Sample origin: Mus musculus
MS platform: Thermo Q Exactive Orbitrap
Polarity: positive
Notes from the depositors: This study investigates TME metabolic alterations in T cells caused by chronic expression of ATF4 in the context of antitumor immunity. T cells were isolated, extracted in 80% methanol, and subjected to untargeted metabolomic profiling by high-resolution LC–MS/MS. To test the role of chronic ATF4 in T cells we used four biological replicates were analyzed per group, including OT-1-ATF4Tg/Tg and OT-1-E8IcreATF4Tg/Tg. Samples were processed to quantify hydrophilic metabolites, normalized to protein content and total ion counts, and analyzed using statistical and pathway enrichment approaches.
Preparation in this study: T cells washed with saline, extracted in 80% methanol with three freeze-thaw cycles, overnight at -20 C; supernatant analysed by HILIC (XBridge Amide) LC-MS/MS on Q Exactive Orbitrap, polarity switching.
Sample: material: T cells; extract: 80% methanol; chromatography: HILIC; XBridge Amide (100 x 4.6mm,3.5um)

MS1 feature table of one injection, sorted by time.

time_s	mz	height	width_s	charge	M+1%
230	409.1829	2.5e5	10	-	-
230	251.1277	2.3e5	12	-	-
230	480.3082	2.2e5	5	-	-
230	453.2089	2.1e5	7	-	-
230	497.2359	2.0e5	7	-	-
230	541.2621	1.8e5	5	-	-
230	534.2957	1.7e5	7	-	-
230	875.4852	1.7e5	7	-	-
230	304.1669	1.6e5	5	-	-
230	526.2928	1.5e5	5	-	-
230	877.5607	1.2e5	5	-	-
230	466.3289	1.1e5	5	-	-
230	839.5609	1.0e5	19	-	-
230	345.2308	7.1e4	8	-	-
232	321.1304	2.9e5	38	-	-
232	282.1463	1.2e5	10	-	-
232	305.1568	1.0e5	26	-	-
232	347.0820	7.0e4	8	-	-
232	132.1192	4.2e4	49	-	-
234	222.0547	1.7e5	34	-	-
234	129.1386	7.6e4	41	-	-
234	183.0613	5.0e4	19	-	-
235	256.1752	1.9e5	36	-	-
235	277.1043	1.8e5	46	-	-
235	206.0773	1.7e5	34	-	-
235	302.2434	1.2e5	22	-	-
235	241.0493	9.6e4	34	-	-
235	126.0913	4.1e4	27	-	-
235	123.0917	3.9e4	8	-	-
235	233.1280	3.8e4	126	-	-
235	149.0709	3.6e4	100	-	-
235	193.1336	3.3e4	14	-	-
237	128.0705	4.0e5	161	1	6
237	239.1487	1.1e5	38	-	-
237	225.0718	6.6e4	27	-	-
237	349.1830	5.1e4	19	-	-
237	366.1602	4.6e4	19	-	-
237	796.5226	4.4e4	12	-	-
237	288.2279	4.4e4	27	-	-
237	760.5101	4.0e4	12	-	-
239	159.1127	2.8e5	89	-	-
239	650.6433	8.5e4	20	1	66
239	128.1068	5.3e4	99	-	-
239	301.2046	4.2e4	24	-	-
239	795.5696	3.9e4	19	-	-
239	727.5435	3.0e4	12	-	-
241	810.6793	3.4e4	15	-	-
242	161.9927	3.7e4	21	-	-
242	700.5254	3.6e4	19	-	-
242	186.0872	3.0e4	40	-	-
242	168.0766	3.0e4	92	-	-
242	163.0266	2.8e4	36	-	-
242	749.6195	2.6e4	14	-	-
244	798.5383	1.6e5	20	-	-
244	212.1490	7.5e4	45	-	-
244	75.0553	6.6e4	102	-	-
244	800.5440	3.8e4	12	-	-
244	130.1226	2.7e4	139	-	-
244	161.0708	2.3e4	10	-	-
246	132.0968	2.3e5	88	-	-
246	818.6359	5.2e4	19	-	-
246	251.0482	3.5e4	35	-	-
246	749.5281	3.4e4	12	-	-
246	203.2229	3.2e4	17	-	-
246	755.5728	3.2e4	12	-	-
247	824.5538	5.1e4	17	-	-
249	298.0963	4.2e5	27	1	11
249	195.1225	1.8e5	48	-	-
249	195.1126	5.5e4	448	-	-
249	826.5681	4.2e4	17	-	-
249	191.0812	2.9e4	69	-	-
249	817.6480	2.7e4	10	-	-
249	160.9012	2.5e4	28	-	-
251	199.1438	9.9e4	288	-	-
251	182.0921	5.5e4	131	-	-
251	88.0504	3.2e4	49	-	-
251	187.1439	2.6e4	78	-	-
251	98.0600	2.6e4	127	-	-
254	216.1591	7.9e4	24	-	-
254	118.0827	6.0e4	35	-	-
254	198.1486	3.0e4	19	-	-
254	152.0816	2.9e4	113	-	-
254	132.0892	2.5e4	16	-	-
254	254.1147	2.5e4	21	-	-
256	132.0969	2.1e5	36	-	-
256	151.0962	8.9e4	47	-	-
256	139.9145	7.8e4	26	-	-
256	163.0863	2.0e4	52	-	-
258	274.2120	4.7e4	21	-	-
258	126.0741	3.9e4	43	-	-
258	177.1021	2.3e4	116	-	-
259	123.9407	4.1e4	29	-	-
259	193.0970	2.4e4	120	-	-
259	87.0552	2.2e4	40	-	-
259	122.0634	2.1e4	99	-	-
259	140.0704	1.8e4	28	-	-
259	173.0708	1.6e4	24	-	-
261	206.1384	3.7e4	45	-	-
261	183.1238	2.3e4	21	-	-
263	138.0912	1.5e5	112	-	-
263	233.0782	1.3e5	52	-	-
263	166.0833	6.7e4	12	-	-
263	184.1078	6.3e4	78	-	-
263	168.1229	5.3e4	45	-	-
263	445.2324	3.1e4	38	-	-
263	166.0934	2.1e4	44	-	-
263	178.1336	1.7e4	23	-	-
265	398.2406	7.6e4	21	-	-
265	132.0846	5.4e4	36	-	-
265	173.0781	4.3e4	43	-	-
265	132.1201	4.2e4	9	-	-
265	395.2912	2.7e4	12	-	-
265	525.5789	2.4e4	42	-	-
265	114.1276	2.3e4	71	-	-
265	132.1427	1.6e4	31	-	-
266	89.0708	1.0e5	79	-	-
266	130.1056	1.7e4	19	-	-
268	101.0709	1.2e5	52	-	-
268	189.0521	9.5e4	43	-	-
268	217.1043	7.9e4	47	-	-
268	80.9930	2.8e4	140	-	-
268	132.1143	2.1e4	21	-	-
268	191.1178	1.6e4	12	-	-
270	189.1020	1.9e4	115	-	-
270	399.2443	1.6e4	9	-	-
272	198.9555	2.8e4	40	-	-
272	136.0503	2.3e4	42	-	-
272	154.1224	2.1e4	47	-	-
273	212.1390	3.5e4	85	-	-
273	342.1803	2.6e4	52	-	-
273	75.0997	2.1e4	38	-	-
275	132.1199	4.1e4	43	-	-
275	157.1332	2.7e4	199	-	-
275	228.1703	2.3e4	19	-	-
275	236.9150	1.8e4	21	-	-
275	155.1541	1.6e4	21	-	-
277	118.0817	4.9e4	54	-	-
279	188.1390	3.3e4	102	-	-
279	105.0698	1.6e4	12	-	-
280	134.0709	3.1e4	130	-	-
280	210.1234	2.7e4	83	-	-
280	224.1390	2.5e4	114	-	-
280	186.1235	2.1e4	54	-	-
280	214.1546	1.7e4	10	-	-
282	209.0918	9.6e4	97	-	-
282	154.0972	6.3e4	130	-	-
282	202.1547	5.6e4	125	-	-
282	524.5759	5.5e4	62	-	-
282	130.0974	4.1e4	142	-	-
282	140.0815	3.6e4	132	-	-
282	136.0866	2.5e4	109	-	-
282	196.1078	2.4e4	118	-	-
282	200.1391	2.4e4	71	-	-
282	186.8280	1.9e4	24	-	-
284	138.1022	7.1e4	108	-	-
284	121.0646	6.1e4	147	-	-
284	226.1545	5.2e4	123	-	-
284	147.0550	3.0e4	69	-	-
284	195.0762	2.8e4	78	-	-
284	170.1286	2.0e4	54	-	-
286	60.0558	2.7e4	97	-	-
286	132.0868	2.7e4	14	-	-
286	194.0921	2.4e4	121	-	-
286	236.1389	2.4e4	95	-	-
286	161.0707	1.7e4	37	-	-
287	131.1292	8.2e4	78	-	-
287	193.1445	5.1e4	49	-	-
287	83.0577	4.7e4	19	-	-
287	284.9718	3.0e4	30	-	-
287	223.1550	2.8e4	64	-	-
287	144.1492	2.3e4	80	-	-
287	404.2057	2.2e4	26	-	-
289	195.1602	4.3e5	50	1	11
289	298.3461	1.5e5	31	1	20
289	354.4086	1.3e5	28	1	28
289	127.0977	2.6e4	85	-	-
289	158.0922	2.4e4	47	-	-
289	114.1025	2.3e4	40	-	-
289	254.1495	2.0e4	28	-	-
289	316.9194	1.8e4	21	-	-
293	552.6072	9.2e4	52	-	-
293	245.1281	3.0e4	111	-	-
293	168.1129	1.7e4	38	-	-
296	140.0681	8.6e4	26	-	-
296	838.5284	4.1e4	24	-	-
296	875.4842	3.4e4	29	-	-
296	85.0759	2.0e4	42	-	-
296	81.0467	1.7e4	19	-	-
298	235.1185	4.1e5	66	1	11
298	207.0873	4.1e4	106	-	-
298	236.9148	2.2e4	57	-	-
299	150.0758	1.0e5	161	-	-
299	214.1182	4.0e4	118	-	-
299	193.1334	3.3e4	68	-	-
299	181.1080	3.1e4	120	-	-
299	132.1133	2.9e4	81	-	-
299	166.0934	2.1e4	38	-	-
299	228.1702	1.9e4	14	-	-
299	150.0660	1.7e4	47	-	-
301	123.0790	3.7e4	142	-	-
301	219.1852	3.4e4	45	-	-
301	81.0471	2.7e4	28	-	-
301	254.1605	2.5e4	64	-	-
301	393.2066	2.1e4	17	-	-
301	118.0918	2.0e4	54	-	-
301	227.1216	1.8e4	16	-	-
303	191.1539	9.9e4	21	-	-
303	837.5281	7.6e4	28	-	-
303	393.1933	4.4e4	17	-	-
303	393.1992	4.3e4	33	-	-
303	272.1501	3.5e4	113	-	-
303	82.0417	3.0e4	111	-	-
303	395.2912	2.2e4	16	-	-
303	404.2059	2.1e4	17	-	-
303	230.1493	1.8e4	50	-	-
303	165.0657	1.7e4	52	-	-
303	707.5374	1.7e4	9	-	-
305	704.5748	2.2e4	22	-	-
305	416.1575	2.2e4	26	-	-
305	169.0606	2.1e4	62	-	-
305	159.1239	1.8e4	16	-	-
305	132.1426	1.8e4	14	-	-
306	431.1282	2.0e5	31	1	24
306	212.1026	8.8e4	68	-	-
306	259.1761	5.4e4	66	-	-
306	173.1395	3.7e4	54	-	-
306	276.1337	3.4e4	264	-	-
306	268.1652	2.2e4	47	-	-
306	254.1496	2.1e4	16	-	-
306	550.6278	1.9e4	14	-	-
308	451.2255	4.3e5	35	1	20
308	205.1696	3.1e5	21	1	14
308	360.3617	1.6e5	10	1	31
308	192.1592	1.3e5	61	-	-
308	156.0419	7.4e4	22	-	-
308	393.1454	5.3e4	17	-	-
308	785.3356	4.2e4	22	1	43
308	768.4224	4.1e4	35	1	58
308	207.1852	3.8e4	43	-	-
308	453.1099	2.9e4	26	-	-
308	241.1695	2.9e4	29	-	-
308	105.1102	2.6e4	54	-	-
308	782.5645	2.3e4	26	-	-
308	815.6950	2.2e4	31	-	-
308	177.1384	1.8e4	55	-	-
308	316.9195	1.7e4	17	-	-
308	437.1365	1.6e4	10	-	-
308	179.1541	1.6e4	17	-	-
313	332.3305	3.0e5	10	1	25
313	415.1544	1.0e5	35	-	-
313	168.0653	2.9e4	40	-	-
313	679.4336	1.9e4	10	-	-
313	132.0611	1.7e4	12	-	-
315	242.1494	6.8e4	107	-	-
315	132.0842	5.1e4	29	-	-
315	762.5240	3.4e4	10	-	-
315	228.1127	3.0e4	59	-	-
315	553.6106	3.0e4	57	-	-
315	840.5703	3.0e4	36	-	-
315	336.1922	2.8e4	99	-	-
315	106.0456	2.7e4	125	-	-
315	494.5646	2.5e4	14	-	-
315	256.1651	2.0e4	52	-	-
315	338.1604	1.6e4	43	-	-
315	210.0870	1.6e4	85	-	-
317	304.2992	2.8e5	9	1	28
317	205.1544	2.6e5	17	1	9
317	368.4241	1.4e5	10	1	31
317	732.5546	9.8e4	10	1	54
317	790.5565	8.8e4	19	1	69
317	146.1173	6.1e4	69	-	-
317	715.6435	5.9e4	7	1	60
317	703.5718	4.1e4	28	-	-
317	288.2530	3.5e4	28	-	-
317	251.1498	3.4e4	64	-	-
317	319.1658	2.6e4	55	-	-
317	144.0804	2.4e4	106	-	-
317	180.1129	1.9e4	26	-	-
317	155.1541	1.8e4	22	-	-
317	135.0844	1.7e4	16	-	-
318	676.4948	1.1e5	9	-	-
318	163.0863	2.2e4	68	-	-
318	174.1316	2.2e4	33	-	-
318	244.1903	1.9e4	12	-	-
318	241.1542	1.7e4	47	-	-
320	659.5817	7.5e4	10	1	52
320	328.2840	7.1e4	9	-	-
320	354.3723	5.5e4	9	-	-
320	213.1594	3.7e4	149	-	-
320	282.3148	3.3e4	14	-	-
320	269.1069	2.5e4	219	-	-
320	165.0656	1.8e4	23	-	-
320	65.0192	1.6e4	21	-	-
322	326.3773	1.6e5	9	1	23
322	147.0763	5.0e4	45	-	-
322	95.0239	4.1e4	199	-	-
322	244.2631	3.3e4	17	-	-
322	409.1426	3.3e4	26	-	-
322	460.4111	3.2e4	9	-	-
322	166.9504	3.0e4	116	-	-
322	202.1435	2.5e4	97	-	-
322	216.1228	2.2e4	17	-	-
322	136.0503	1.9e4	68	-	-
322	150.0661	1.6e4	59	-	-
324	148.9609	8.1e4	33	-	-
325	270.3151	3.7e5	10	1	16
325	152.0705	3.8e4	156	-	-
327	170.0809	2.9e5	33	1	7
327	164.9349	9.1e4	31	-	-
327	524.3703	5.2e4	9	-	-
327	440.2112	2.9e4	9	-	-
327	98.0712	2.5e4	125	-	-
327	358.2692	2.2e4	7	-	-
329	298.3097	1.5e5	7	-	-
329	242.2838	1.0e5	9	-	-
329	228.2683	8.6e4	7	-	-
329	209.1573	5.3e4	43	-	-
329	372.2424	4.8e4	7	-	-
329	244.1188	2.2e4	113	-	-
329	195.1490	1.8e4	54	-	-
331	565.4534	4.6e4	9	-	-
334	496.3390	8.8e4	14	1	34
334	297.2893	6.5e4	12	-	-
336	130.0862	4.2e5	356	-	-
336	200.2369	9.4e4	7	-	-
336	231.1428	8.0e4	106	-	-
336	161.0918	7.0e4	47	-	-
336	272.1852	5.6e4	16	-	-
336	270.2787	4.7e4	7	-	-
336	476.4063	2.9e4	10	-	-
336	482.3229	2.1e4	7	-	-
336	152.1180	1.7e4	19	-	-
338	300.3253	5.3e4	9	-	-
338	126.0659	4.5e4	140	-	-
338	371.2281	3.2e4	19	-	-
338	81.0470	2.2e4	23	-	-
338	124.0757	1.8e4	75	-	-
338	161.0706	1.7e4	30	-	-
339	382.3416	6.2e4	10	-	-
339	132.1190	5.8e4	31	-	-
339	163.0266	3.4e4	49	-	-
339	103.1229	2.9e4	135	-	-
341	186.2213	4.6e4	7	-	-
341	197.0006	3.8e4	33	-	-
341	199.0009	2.1e4	50	-	-
341	179.0812	1.6e4	14	-	-
343	115.0501	2.3e4	116	-	-
344	100.0392	3.2e4	134	-	-
344	83.0690	1.7e4	24	-	-
346	118.0896	4.8e4	30	-	-
346	165.1133	4.3e4	64	-	-
346	206.9817	4.1e4	28	-	-
346	191.0078	4.1e4	33	-	-
346	66.0339	4.1e4	250	-	-
346	87.0552	2.3e4	33	-	-
348	190.0972	3.6e4	68	-	-
348	188.8253	1.7e4	38	-	-
348	164.0817	1.6e4	30	-	-
350	188.2005	1.3e5	9	-	-
350	182.1900	9.1e4	12	-	-
351	132.0976	2.0e5	38	-	-
351	398.2404	6.9e4	9	-	-
351	83.0628	5.1e4	54	-	-
351	99.0916	2.7e4	130	-	-
351	114.1276	2.5e4	33	-	-
351	154.1224	2.2e4	26	-	-
353	441.3314	3.2e5	7	1	26
353	414.2144	3.0e5	7	-	-
353	221.1693	2.7e5	7	2	28
353	112.8956	2.6e5	104	-	-
353	410.3368	1.6e5	12	1	31
353	477.3081	1.4e5	7	-	-
353	96.9217	1.3e5	62	-	-
353	61.0398	1.1e5	485	-	-
353	114.8926	6.6e4	52	-	-
353	170.8541	3.6e4	57	-	-
353	102.0661	3.2e4	45	-	-
353	147.0549	2.8e4	95	-	-
353	186.8280	2.7e4	62	-	-
353	172.8512	2.5e4	59	-	-
353	85.0759	2.3e4	68	-	-
353	101.1072	2.0e4	17	-	-
355	118.0818	5.2e4	69	-	-
357	228.1383	5.1e4	9	-	-
357	244.7864	2.1e4	30	-	-
357	165.0656	1.8e4	29	-	-
357	230.8097	1.7e4	26	-	-
357	202.1799	1.6e4	19	-	-
358	192.1592	3.2e4	10	-	-
358	341.2944	2.6e4	7	-	-
360	202.9690	2.2e5	102	-	-
360	158.1650	1.7e5	26	-	-
360	398.2403	1.6e5	7	-	-
360	198.2088	1.6e5	12	2	29
360	376.2581	1.4e5	7	-	-
360	234.9167	1.1e5	99	-	-
360	188.1754	7.7e4	9	-	-
360	174.1599	6.8e4	10	-	-
360	183.0612	5.2e4	42	-	-
360	157.1698	4.9e4	16	-	-
